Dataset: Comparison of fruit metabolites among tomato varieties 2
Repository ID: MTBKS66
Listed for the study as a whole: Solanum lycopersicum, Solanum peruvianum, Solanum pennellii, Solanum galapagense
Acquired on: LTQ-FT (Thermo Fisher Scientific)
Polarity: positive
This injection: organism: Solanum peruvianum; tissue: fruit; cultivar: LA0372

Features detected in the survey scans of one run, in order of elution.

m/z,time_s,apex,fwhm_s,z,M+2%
1074.601,1444,4.4e4,17,-,-
1253.364,1444,4.3e4,15,2,-
167.070,1444,3.2e4,10,-,-
541.228,1444,1.7e4,15,-,-
1253.650,1444,1.2e4,15,-,-
1253.815,1444,1.2e4,17,-,-
379.039,1446,5.1e4,32,1,-
469.354,1446,2.4e4,109,1,-
555.353,1446,1.5e4,97,-,-
142.098,1448,5.8e4,10,-,-
659.260,1453,2.0e4,16,-,-
938.408,1453,1.8e4,10,-,-
239.212,1453,1.3e4,34,-,-
1091.463,1455,3.5e4,11,-,-
810.396,1455,2.3e4,83,-,-
382.029,1455,1.4e4,177,-,-
266.228,1455,4.6e3,15,-,-
1091.320,1457,4.4e4,13,-,-
1272.536,1457,3.1e4,15,3,-
249.207,1457,2.8e4,19,-,-
1090.891,1457,2.8e4,15,-,-
531.150,1457,2.1e4,11,-,-
198.185,1457,1.5e4,56,-,-
1272.822,1457,1.4e4,19,-,-
1091.176,1459,5.2e4,11,-,-
1091.034,1459,3.8e4,13,-,-
378.039,1459,2.1e4,20,-,-
324.207,1459,7.7e3,14,-,-
1272.371,1461,1.0e4,21,3,-
810.380,1466,1.4e4,59,-,-
359.750,1468,1.0e4,30,-,-
142.097,1470,5.5e4,16,-,-
703.317,1470,1.8e4,12,-,-
308.001,1470,1.6e4,28,-,-
359.741,1470,1.2e4,18,-,-
1124.681,1470,1.1e4,50,-,-
269.811,1470,9.7e3,23,-,-
1118.685,1470,6.1e3,12,-,-
469.347,1470,5.7e3,18,-,-
254.139,1472,2.7e4,9,-,-
641.249,1472,1.3e4,20,-,-
604.370,1472,8.2e3,44,-,-
539.622,1474,1.4e4,25,-,-
541.281,1476,2.1e4,134,-,-
540.603,1476,9.9e3,26,-,-
609.270,1477,5.9e4,107,-,-
377.041,1480,5.6e4,40,-,-
567.316,1480,5.1e3,10,-,-
542.202,1482,1.9e4,10,-,-
142.097,1484,5.4e4,33,-,-
657.244,1484,2.7e4,16,-,-
818.411,1484,1.7e4,77,-,-
610.212,1484,7.6e3,26,-,-
294.264,1486,1.5e4,31,-,-
143.118,1488,1.3e4,22,-,-
557.368,1488,8.8e3,31,-,-
810.432,1490,1.1e4,35,-,-
249.206,1492,3.1e4,26,-,-
266.233,1494,3.8e4,51,-,-
207.158,1494,1.1e4,8,-,-
224.185,1496,5.1e4,10,-,-
1119.725,1496,2.2e4,261,-,-
239.212,1498,1.4e4,21,-,-
810.882,1500,1.1e4,39,-,-
229.141,1500,1.1e4,12,-,-
380.036,1500,4.3e3,18,-,-
679.164,1503,2.0e4,7,-,-
252.217,1505,6.0e4,14,-,-
198.185,1508,1.2e4,40,-,-
391.284,1508,9.2e3,62,-,-
807.344,1510,2.7e4,8,-,-
569.332,1510,9.1e3,19,-,-
541.264,1512,2.4e4,10,-,-
359.742,1512,9.5e3,10,-,-
235.178,1514,2.5e4,14,-,-
239.212,1514,1.4e4,24,-,-
269.812,1514,1.0e4,30,-,-
142.097,1516,5.5e4,20,-,-
469.353,1516,2.2e4,18,-,-
541.615,1516,9.8e3,16,-,-
553.336,1516,7.8e3,12,-,-
606.385,1516,7.7e3,26,-,-
143.118,1518,9.7e3,26,-,-
266.232,1520,3.2e4,20,-,-
539.620,1520,1.2e4,32,-,-
249.206,1522,2.8e4,16,-,-
376.042,1526,2.0e4,10,-,-
470.357,1526,8.1e3,46,-,-
541.264,1528,2.6e4,10,-,-
224.186,1528,2.1e4,24,-,-
381.035,1528,1.9e4,35,-,-
142.098,1530,5.3e4,10,-,-
314.139,1532,3.5e4,8,-,-
922.412,1532,1.4e4,8,-,-
810.379,1532,1.2e4,16,-,-
1120.727,1532,8.9e3,12,-,-
609.298,1532,5.5e3,22,-,-
610.294,1534,8.6e3,18,-,-
525.269,1534,8.5e3,14,-,-
812.418,1534,8.2e3,55,-,-
